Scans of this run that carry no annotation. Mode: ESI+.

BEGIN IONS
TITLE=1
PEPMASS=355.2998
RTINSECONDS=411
95.0167 13
131.0526 10
149.9073 12
161.0993 11
167.1827 12
171.1750 10
182.0896 11
185.0992 12
191.1026 9
193.1197 10
217.0495 13
218.9363 11
235.1997 10
296.2231 10
301.2024 12
309.2635 12
312.2119 14
312.9915 13
317.2327 12
319.2601 19
327.2716 13
339.2889 12
339.3162 15
344.2592 15
345.2332 9
346.2607 13
353.1712 10
353.2812 100
END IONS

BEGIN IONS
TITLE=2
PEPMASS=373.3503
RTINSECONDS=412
115.0579 9
121.0972 12
127.1066 13
141.0898 10
197.1419 10
199.0844 9
207.1272 10
247.2181 11
249.2698 10
268.2642 14
275.2724 11
295.2756 10
308.1844 12
313.2997 27
315.1580 10
323.7613 9
331.3008 100
332.3064 16
333.2751 14
333.3093 10
336.3194 9
341.2878 10
345.2867 10
347.2573 12
349.3169 23
355.3010 34
371.2986 11
371.4336 13
END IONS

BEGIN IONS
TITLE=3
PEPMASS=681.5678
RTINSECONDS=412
171.0147 28
215.1261 13
224.1315 15
309.0883 10
337.1106 10
337.2331 26
341.2799 10
350.7765 10
353.2833 39
359.2817 68
359.7869 30
360.1601 9
367.2629 36
368.2844 100
368.7893 44
369.2591 12
369.2823 16
369.7871 15
381.2455 9
391.3075 36
395.2958 19
515.4264 35
515.9279 38
516.4201 15
516.4535 10
516.9302 11
643.5916 25
678.4903 12
END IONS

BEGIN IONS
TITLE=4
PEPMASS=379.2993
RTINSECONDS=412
101.0688 28
133.0851 30
173.1001 28
194.9817 29
200.1804 35
203.1366 27
208.9638 31
221.0722 25
221.1706 42
226.1380 30
233.1421 58
238.1434 23
263.9946 39
290.2538 26
297.2487 35
319.2287 40
341.2580 29
350.2738 26
353.1006 27
357.2554 38
358.4171 37
363.3115 44
368.2951 56
368.7840 34
369.2472 24
377.2307 34
377.2661 37
377.3139 100
END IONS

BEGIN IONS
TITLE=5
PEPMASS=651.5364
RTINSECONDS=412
155.1428 3
171.0165 3
193.1958 3
302.2440 3
305.2450 30
306.2480 8
307.2604 4
308.2669 6
314.1286 3
319.2057 3
322.1979 3
326.7380 3
327.2763 3
337.2323 4
341.2218 3
359.2790 3
365.2448 3
367.1870 3
367.2636 100
368.2676 17
368.7887 3
369.2734 7
370.2590 3
385.2411 4
429.7647 3
465.2499 3
635.5671 3
649.4159 3
END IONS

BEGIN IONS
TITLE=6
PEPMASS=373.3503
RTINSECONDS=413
113.0270 8
121.0338 8
122.0698 12
131.0670 9
131.0883 14
158.9640 9
161.0993 8
181.1677 11
186.9756 8
207.0636 8
232.1037 11
253.2842 7
265.1109 12
268.2533 8
288.9271 8
303.1817 7
307.2192 10
315.2665 7
327.2683 10
329.2956 8
331.2993 100
332.3019 22
333.3091 10
339.2790 7
349.3090 13
351.3148 12
355.3044 34
357.3218 8
END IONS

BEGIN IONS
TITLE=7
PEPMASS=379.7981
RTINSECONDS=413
81.0313 35
110.1066 32
138.0960 33
145.0656 32
149.0589 68
153.1532 29
183.1181 43
185.1297 34
212.1405 41
232.0769 37
233.1438 50
251.1531 40
306.7081 33
307.2168 28
319.2205 49
327.2721 40
339.7626 33
341.2690 32
351.2885 30
352.2694 31
357.2651 29
359.2866 100
359.3248 31
363.3145 35
368.2859 50
369.2807 28
377.2890 27
377.3311 43
END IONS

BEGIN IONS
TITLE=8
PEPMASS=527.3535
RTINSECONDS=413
161.0201 8
197.0394 7
213.1498 9
222.1642 8
229.0043 8
234.9754 7
253.1909 8
275.0710 6
277.2108 30
301.1855 7
330.3125 8
333.2742 7
355.2420 7
367.2635 27
371.7452 8
379.3053 11
382.2448 7
382.2996 8
389.2599 10
391.3138 7
449.1700 6
499.8880 6
507.4426 8
509.4092 7
524.3677 11
525.3436 70
525.8512 45
527.3583 100
END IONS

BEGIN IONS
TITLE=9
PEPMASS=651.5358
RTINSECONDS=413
175.1407 4
213.1704 3
297.1021 3
299.0679 4
305.1426 4
305.2477 27
306.2500 6
307.2611 15
308.2543 4
327.2656 3
329.2708 5
330.2791 4
335.3144 4
337.2307 8
345.7306 4
349.2978 3
365.2379 4
367.1334 3
367.2655 100
368.2704 40
368.3470 3
369.2737 11
382.7996 3
488.3702 3
515.4241 4
615.4689 3
624.9829 3
645.9230 3
END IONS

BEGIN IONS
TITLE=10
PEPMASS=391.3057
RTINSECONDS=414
149.0245 25
153.0042 25
190.9573 34
203.1377 26
223.1180 37
239.1089 23
245.1079 22
251.1604 23
307.2104 93
308.2177 32
308.2951 27
313.2898 49
330.1985 23
330.2480 27
330.2832 27
331.1783 25
331.3022 74
332.3067 22
339.2272 34
349.2538 86
349.3158 25
351.1627 24
354.7945 24
355.3041 85
356.3036 100
368.2829 21
379.3175 23
389.2887 24
END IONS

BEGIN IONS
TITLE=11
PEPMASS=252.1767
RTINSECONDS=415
83.0830 54
95.0855 83
146.0116 100
153.0873 62
157.1565 75
161.1163 91
168.9927 56
176.1227 69
179.2265 62
182.0858 87
183.1730 59
191.0914 38
200.0951 16
202.1028 85
205.1022 28
211.0559 62
211.2058 62
211.7816 10
217.2007 46
220.1118 66
222.2056 28
226.1326 21
234.0505 86
235.1305 86
235.1656 33
239.1028 31
END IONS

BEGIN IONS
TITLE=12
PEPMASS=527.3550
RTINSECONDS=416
130.9989 7
137.0060 8
199.0283 7
205.0243 7
219.0564 8
242.9362 6
249.1573 7
250.9695 6
265.1417 9
273.0919 6
277.2145 6
305.2466 9
307.2569 7
307.2735 9
327.2019 8
355.2883 6
359.2356 7
363.1986 6
365.2434 7
399.2148 7
465.2671 7
467.3394 6
493.4046 8
524.4280 9
524.9060 7
525.3399 47
525.3826 9
527.3559 100
END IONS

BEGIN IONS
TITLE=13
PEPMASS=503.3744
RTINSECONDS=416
117.0887 21
166.9427 23
182.0688 21
188.0481 27
221.0935 22
234.0772 21
234.1220 23
238.1777 22
263.1992 23
284.6939 43
329.2223 21
337.2496 22
338.2303 52
338.2753 23
338.7247 56
340.2463 22
347.2375 100
347.7416 30
347.8870 22
348.2352 28
356.2430 50
359.4350 25
405.2692 28
421.2470 20
471.3919 35
484.9195 27
501.3466 52
501.4302 22
END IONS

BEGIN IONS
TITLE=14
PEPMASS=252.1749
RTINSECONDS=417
97.1047 8
99.0453 6
101.0585 5
109.0990 6
141.1305 6
141.1625 6
153.1620 4
165.1314 5
167.0569 5
172.8811 3
181.1669 6
191.0944 7
191.1792 7
196.1145 5
209.1150 7
212.1540 7
221.1485 9
232.1571 6
235.1470 4
237.0998 7
241.1698 6
252.1774 100
END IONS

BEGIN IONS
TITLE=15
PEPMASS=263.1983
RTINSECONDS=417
109.0921 37
121.1051 39
161.0142 28
163.0261 100
168.1239 36
177.9725 37
179.0237 25
180.1196 26
181.0406 30
184.0996 41
185.1398 6
194.1315 49
202.0420 49
203.2354 40
209.1033 34
212.1502 92
217.0985 50
220.0198 7
220.1200 46
221.1469 48
222.1487 43
223.1541 28
227.1992 21
246.2267 43
257.1223 30
263.2020 72
END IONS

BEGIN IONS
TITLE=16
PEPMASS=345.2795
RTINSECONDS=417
83.0860 10
95.0152 5
95.0916 6
113.0239 5
121.0990 8
131.0504 7
153.1301 4
183.1725 4
197.1913 6
208.2117 5
231.1510 6
237.1641 6
251.2715 4
281.2338 5
287.0128 5
291.2711 5
309.2768 4
313.2262 5
316.2227 6
321.2959 5
325.2605 6
327.1782 6
327.2018 5
327.2726 100
328.2764 23
329.2630 9
329.2856 15
345.2766 10
END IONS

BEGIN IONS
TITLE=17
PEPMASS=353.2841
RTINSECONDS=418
111.0796 3
123.1206 4
125.1334 2
145.0320 4
152.1070 3
168.0580 2
173.1290 3
187.0738 3
188.0796 3
217.1467 4
231.1722 3
240.1234 5
249.2203 2
267.2383 2
279.1299 4
282.2797 4
286.2338 3
293.2410 3
295.1980 3
295.2271 6
296.2626 3
309.2711 4
333.2913 4
335.2637 3
336.3269 3
337.2276 2
351.2778 3
353.2842 100
END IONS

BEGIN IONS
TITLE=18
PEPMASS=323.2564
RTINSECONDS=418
80.0194 5
109.0628 5
119.0865 6
137.0585 15
139.1490 5
165.0927 7
171.0177 9
178.0876 12
179.1029 6
221.1841 12
239.1102 5
241.1046 10
253.1596 10
269.1440 6
280.1574 6
281.1989 6
282.2518 5
294.1949 9
305.1917 6
305.2422 5
305.2811 6
307.2099 8
307.2587 6
308.2249 4
321.1717 6
321.2379 26
321.2736 14
323.2600 100
END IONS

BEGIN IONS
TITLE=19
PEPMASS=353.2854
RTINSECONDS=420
77.0030 3
92.0556 6
97.0026 4
99.0779 4
131.0525 4
151.0953 10
170.1126 6
195.0314 6
196.9922 4
205.1948 5
209.1907 6
219.1878 6
237.1926 6
255.1043 3
264.2752 7
282.2965 5
307.1491 3
311.2143 9
313.2231 5
317.2868 5
327.2755 4
332.2576 5
333.3042 4
335.2570 5
351.2160 7
351.2882 19
351.3833 4
353.2811 100
END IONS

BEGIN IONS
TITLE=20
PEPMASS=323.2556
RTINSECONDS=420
92.0570 12
100.0733 11
108.0509 11
119.0921 11
137.0574 50
138.0614 10
151.0741 10
152.0742 9
164.0689 13
165.0905 9
179.0723 17
179.1064 10
221.1865 9
253.2168 14
257.1586 14
282.1637 12
304.1860 7
304.2154 9
305.2010 16
305.2522 34
307.2084 12
307.2633 13
321.1441 7
321.1930 12
321.2437 38
323.2564 100
END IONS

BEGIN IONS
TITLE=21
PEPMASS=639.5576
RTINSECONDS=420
90.0626 7
133.1057 6
137.0069 10
171.0116 7
174.9571 6
208.1116 8
292.2244 11
293.2108 8
299.2403 8
307.2154 6
329.2877 6
349.2675 6
356.1784 7
359.2939 6
361.3079 6
367.2601 27
368.2714 10
369.2571 8
380.8890 6
391.3058 18
407.3016 19
409.3034 6
470.8824 6
476.2374 6
567.4012 6
605.3879 7
637.4551 6
639.5552 100
END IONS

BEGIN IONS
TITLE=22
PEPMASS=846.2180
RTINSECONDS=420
178.0695 7
194.1313 12
206.1246 7
214.1193 7
242.1409 9
315.3377 7
341.7703 20
342.2749 12
350.2739 48
350.7821 24
351.2712 14
359.2819 85
359.3937 9
359.7812 22
360.2792 15
360.7770 9
367.2638 17
368.2883 100
368.7897 41
369.2854 26
369.7899 10
370.3021 10
397.0684 9
461.3914 7
515.4225 85
515.9227 46
516.4278 32
516.9290 14
END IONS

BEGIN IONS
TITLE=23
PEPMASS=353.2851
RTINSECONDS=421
81.0688 2
95.0170 5
109.1016 4
117.1001 3
125.1323 2
135.1171 4
136.0855 6
143.0915 3
150.1266 3
197.1926 3
203.0773 4
203.1265 4
249.2761 3
277.2930 4
293.2158 3
308.3038 2
319.2227 2
330.2622 5
335.1003 3
335.2849 5
336.2633 5
336.2941 3
336.3246 2
349.2230 2
351.2043 2
351.2686 5
351.2840 7
353.2836 100
END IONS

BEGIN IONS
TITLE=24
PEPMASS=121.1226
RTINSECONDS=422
79.0807 13
80.0812 9
103.1126 100
121.1224 91
END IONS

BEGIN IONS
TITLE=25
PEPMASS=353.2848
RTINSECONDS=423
95.0851 16
125.1346 6
151.1417 6
179.0732 6
179.1925 4
183.0998 4
186.9946 6
189.0169 4
197.1407 5
217.0444 5
245.1949 3
273.2228 5
291.2255 5
293.2477 4
295.2192 4
308.2870 6
311.2202 5
333.2970 9
335.2522 6
335.2991 9
335.7188 6
336.1862 7
336.2278 8
337.2670 5
337.3326 6
351.1787 5
351.2352 5
353.2835 100
END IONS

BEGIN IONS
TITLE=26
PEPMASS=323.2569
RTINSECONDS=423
83.0106 5
101.0600 9
108.0565 14
122.8399 5
123.1526 10
127.1152 15
135.1215 8
137.0597 52
140.0310 11
140.0505 4
155.0774 15
165.0886 24
179.1087 11
207.1382 7
235.1724 5
235.2171 9
251.1982 14
257.2372 10
262.2250 4
263.1979 37
271.0501 9
275.1345 7
280.0118 8
304.1967 10
307.2144 9
321.2518 11
323.2554 100
END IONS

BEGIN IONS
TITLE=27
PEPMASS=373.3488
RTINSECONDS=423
95.0180 22
95.0467 10
95.0849 11
100.0661 12
113.0760 11
117.0707 12
131.9684 11
135.0798 13
145.1062 12
165.1668 12
225.1540 10
248.1128 12
266.2463 10
303.1906 11
307.2005 11
313.2895 25
326.1145 11
331.3055 100
332.3037 45
332.3400 11
349.3058 15
349.3224 13
350.3243 27
355.3054 22
356.3054 29
360.2776 13
371.2689 25
371.2937 19
END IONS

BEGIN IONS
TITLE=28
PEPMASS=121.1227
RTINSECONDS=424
79.0763 13
102.9694 16
103.1117 100
121.1226 62
END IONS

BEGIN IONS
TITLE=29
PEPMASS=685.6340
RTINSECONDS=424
121.0131 2
137.0085 3
153.0045 4
154.0121 3
155.0197 4
171.0155 26
172.0146 4
173.0103 3
327.2744 2
353.2868 6
354.2849 3
357.2657 2
366.2787 4
368.2711 2
368.7850 2
369.2770 2
373.2927 2
391.3055 43
392.3054 9
393.2985 3
407.2988 9
408.3084 2
523.4198 4
523.9146 2
643.5883 45
644.5909 19
645.5979 4
685.6336 100
END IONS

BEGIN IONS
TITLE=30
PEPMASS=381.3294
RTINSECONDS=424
127.0500 2
145.0399 1
219.7497 1
221.1532 2
242.1483 3
253.2167 2
317.1378 2
319.1292 2
321.2438 2
322.2443 2
323.2511 1
323.3678 1
337.1358 1
347.2830 2
350.7873 2
359.2791 2
359.7819 3
363.3174 2
364.2437 1
364.3238 1
364.3542 1
366.3013 3
368.2926 3
368.7937 2
369.2476 2
379.2664 2
379.3204 2
381.3296 100
END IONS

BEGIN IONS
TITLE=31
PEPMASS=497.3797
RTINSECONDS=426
97.1001 14
101.0700 10
117.0938 9
125.0916 15
195.0693 9
197.0759 13
201.1658 11
202.9174 9
213.0936 10
215.9891 9
238.0807 13
267.0457 11
270.3051 10
297.0345 12
305.9001 9
310.7440 14
345.1766 9
349.3179 13
350.2762 15
383.2328 12
397.2301 9
411.2860 10
411.3147 9
414.3353 10
437.1859 12
477.4619 10
495.3054 11
497.3824 100
END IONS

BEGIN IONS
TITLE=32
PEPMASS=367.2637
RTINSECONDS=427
307.2742 1
349.2693 1
365.2478 1
367.2647 100
END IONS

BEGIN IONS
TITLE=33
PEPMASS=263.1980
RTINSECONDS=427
84.9626 21
160.0908 18
163.0313 31
173.0780 21
175.1473 25
176.9740 20
179.0451 25
181.0386 28
194.1293 24
198.1321 20
201.0819 20
203.0333 13
212.1418 22
214.1577 48
221.1537 53
229.0992 15
231.0846 13
232.1644 18
234.1073 17
241.1607 41
247.2373 11
263.2010 100
END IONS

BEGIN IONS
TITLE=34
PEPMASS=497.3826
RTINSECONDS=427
140.9974 12
167.9022 10
173.0079 9
173.0838 10
185.1145 8
228.1004 8
232.1521 9
263.1948 11
269.1634 9
323.2644 8
330.2446 8
331.1940 13
345.1628 8
347.2595 8
359.2875 10
360.0916 8
367.2705 8
368.2755 11
375.3368 11
401.2400 12
409.2028 8
409.2999 11
411.3168 11
429.2077 8
459.4043 10
462.4203 10
494.5621 17
497.3809 100
END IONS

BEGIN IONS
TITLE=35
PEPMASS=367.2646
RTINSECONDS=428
305.2455 1
365.2566 1
367.2633 100
END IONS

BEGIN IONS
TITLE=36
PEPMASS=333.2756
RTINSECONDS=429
79.0219 6
83.0834 39
97.0475 22
131.0892 29
137.0918 40
214.0108 38
214.0930 41
226.1389 41
253.1237 14
273.1432 22
277.2214 100
278.2476 22
288.2425 31
295.2848 29
296.3031 22
313.2859 55
331.1815 33
331.2145 48
331.2556 46
331.3050 21
END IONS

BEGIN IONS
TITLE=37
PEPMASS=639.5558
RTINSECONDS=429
98.1063 6
137.0091 5
166.0938 6
171.0152 32
175.1345 5
224.1364 6
233.1700 9
267.1035 6
299.9040 5
305.2430 5
321.2339 6
331.3277 6
352.2626 7
359.2750 6
367.2631 7
381.3469 6
385.2369 5
391.3085 5
407.3013 34
437.2569 7
515.4127 5
525.2025 5
611.5229 7
623.4294 5
636.4233 5
637.4783 8
637.5267 7
639.5551 100
END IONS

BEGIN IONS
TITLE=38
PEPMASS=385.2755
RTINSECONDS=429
121.1020 31
127.1107 18
129.0726 19
143.0105 20
144.0113 16
157.0289 15
160.0146 16
169.1531 15
174.0062 17
177.0211 13
206.1327 17
228.0613 14
257.1136 13
263.1284 12
263.2365 12
291.3070 13
309.2782 12
315.0626 14
327.2614 12
341.2921 16
353.3028 15
366.2642 21
367.2092 16
367.3079 13
368.3881 17
369.2839 13
383.3101 16
385.2747 100
END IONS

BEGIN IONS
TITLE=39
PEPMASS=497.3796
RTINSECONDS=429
189.0176 6
195.0697 5
195.1378 6
215.1305 6
223.0513 5
226.0664 5
229.2238 9
239.1083 8
241.1337 6
256.2587 6
267.1399 5
283.1545 7
324.6686 5
329.2454 5
330.7599 7
335.2656 8
357.1378 6
369.2521 5
377.1866 7
411.2845 17
436.7717 9
449.3808 6
460.2831 7
479.3153 5
481.2866 5
495.1813 5
495.3095 9
497.3806 100
END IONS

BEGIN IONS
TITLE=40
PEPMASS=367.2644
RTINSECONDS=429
96.0868 1
98.1006 1
208.0660 1
249.2222 1
307.2148 1
307.2525 2
308.2045 1
308.2909 1
309.1770 1
331.2632 1
365.2571 2
365.2976 1
367.2629 100
END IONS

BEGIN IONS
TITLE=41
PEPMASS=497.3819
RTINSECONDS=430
147.1029 10
167.0661 11
225.1283 16
227.1269 11
228.1118 9
233.1366 12
241.1188 9
267.1050 11
269.1502 12
272.1778 10
306.1078 8
314.7603 9
327.0461 13
333.6813 12
345.8750 15
410.3023 13
411.2914 11
429.2957 13
441.3364 11
457.3232 16
460.2661 9
461.3415 13
477.3875 11
481.3312 13
494.3297 11
495.2631 9
495.5539 9
497.3836 100
END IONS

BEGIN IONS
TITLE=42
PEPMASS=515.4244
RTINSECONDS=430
154.0925 17
171.0157 80
185.1237 27
230.9989 17
239.1125 27
281.2511 24
283.1684 24
318.1300 17
331.1884 21
348.2576 20
350.2616 22
359.2836 100
359.7882 35
360.2750 28
365.3795 17
368.2818 37
368.7503 17
368.7861 43
369.2827 38
377.7716 22
443.3797 16
459.3820 19
464.8168 21
475.3964 27
476.3950 36
513.3085 22
513.3646 67
515.4204 73
END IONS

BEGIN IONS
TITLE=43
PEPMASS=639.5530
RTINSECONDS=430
117.0923 7
135.0286 5
155.0275 5
171.0134 36
232.2483 8
307.2612 7
354.2881 5
360.7743 5
361.3017 7
367.2694 12
368.2742 12
377.2535 6
384.2949 5
385.2730 8
389.2836 8
389.3344 5
391.3108 16
407.3004 30
411.1665 7
434.3171 6
443.3275 6
473.3942 7
487.8007 5
540.3193 5
578.9881 6
611.6107 7
637.4723 5
639.5532 100
END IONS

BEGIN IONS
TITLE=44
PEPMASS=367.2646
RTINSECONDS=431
82.9870 1
95.0861 1
197.0612 1
211.1778 1
221.0991 1
305.2430 1
307.2329 1
307.2563 1
308.2575 1
319.2322 1
365.1336 1
365.2490 2
367.2635 100
END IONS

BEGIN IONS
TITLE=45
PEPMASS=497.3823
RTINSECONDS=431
100.0769 5
123.0109 6
166.9456 4
171.0379 5
173.0819 6
177.1102 6
177.1560 5
181.0886 7
201.1227 8
229.0194 5
296.2347 5
297.2370 6
299.1815 6
325.2651 6
327.2728 9
339.2245 4
376.3294 6
400.1813 5
409.2899 5
410.2854 5
411.2690 7
446.3725 4
481.3666 5
482.3186 5
494.5758 7
495.3234 5
495.5642 6
497.3827 100
END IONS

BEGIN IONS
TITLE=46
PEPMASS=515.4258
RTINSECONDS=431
171.0200 35
205.1947 15
215.1277 23
224.1327 18
239.1217 26
242.1389 20
244.1360 20
257.1994 25
261.1950 19
342.2882 21
348.7811 16
350.7776 21
352.2822 22
359.2831 52
359.7849 22
368.1660 15
368.2856 31
368.3779 15
368.7901 45
369.2895 21
371.2305 15
475.4059 45
477.4091 19
481.3892 23
512.3593 25
513.2151 19
513.3751 100
515.4236 62
END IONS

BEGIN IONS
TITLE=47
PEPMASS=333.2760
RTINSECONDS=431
95.0135 10
117.0723 9
125.1322 6
149.0607 20
197.0844 6
209.0412 7
219.1591 8
235.0715 5
254.2590 2
277.2093 14
303.0794 9
313.3134 10
328.8737 4
331.1381 4
331.1727 8
331.2195 7
331.2488 10
331.2997 33
331.6602 3
333.2765 100
END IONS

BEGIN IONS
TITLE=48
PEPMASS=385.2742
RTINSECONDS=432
101.0621 25
111.1105 20
143.0159 64
157.0270 43
160.0158 11
161.1151 10
170.1147 17
171.0437 15
195.1683 21
197.1482 17
245.2226 4
263.0806 22
295.2332 11
307.2599 14
307.7281 24
323.2485 17
327.7601 5
337.3282 17
351.2736 19
352.2943 24
365.2837 19
366.3318 8
367.2627 9
380.9560 4
383.2505 16
383.2929 69
385.2726 100
END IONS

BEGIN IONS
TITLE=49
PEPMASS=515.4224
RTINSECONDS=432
89.0697 11
121.0127 12
148.0484 15
161.1145 11
171.0138 15
175.0559 15
176.1200 11
185.1313 12
206.1262 12
211.1284 12
223.0309 14
239.1202 20
317.1329 11
330.1095 13
337.7912 12
341.2697 22
359.2770 34
359.7782 12
368.2868 42
369.2838 15
387.2553 12
401.2513 12
424.3123 13
474.4306 11
475.3990 29
499.3109 15
512.3597 19
513.3738 100
END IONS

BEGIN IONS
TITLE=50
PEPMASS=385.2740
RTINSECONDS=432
101.0747 17
129.0580 11
143.0113 23
144.0127 9
147.0133 9
151.1463 12
157.0285 12
157.0924 12
168.9859 12
197.1223 14
203.0547 12
225.1852 9
256.9671 13
257.0146 13
259.9692 8
263.2265 16
270.1555 9
303.1059 8
311.1327 8
322.3151 8
324.1926 8
337.3143 11
349.2676 8
366.3739 9
367.3453 12
383.2495 20
383.3233 11
385.2764 100
END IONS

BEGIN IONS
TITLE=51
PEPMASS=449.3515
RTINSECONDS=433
137.0575 26
138.9860 50
153.0049 40
154.0071 16
155.0179 18
160.1150 25
173.0109 21
173.1590 23
174.9748 25
179.1032 23
194.9786 17
213.1722 15
253.2852 21
281.0962 24
294.2369 32
348.3226 18
360.3252 35
389.2863 16
407.2987 100
408.3150 27
409.2798 61
413.3010 19
415.3031 22
430.3329 18
446.3238 17
447.3076 49
447.3840 18
449.3560 66
END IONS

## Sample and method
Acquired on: maXis
Method: C18 reverse phase, ESI positive, maXis
Run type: blank
Title: Shiseido skin samples
Tags: skin, beauty products
Repository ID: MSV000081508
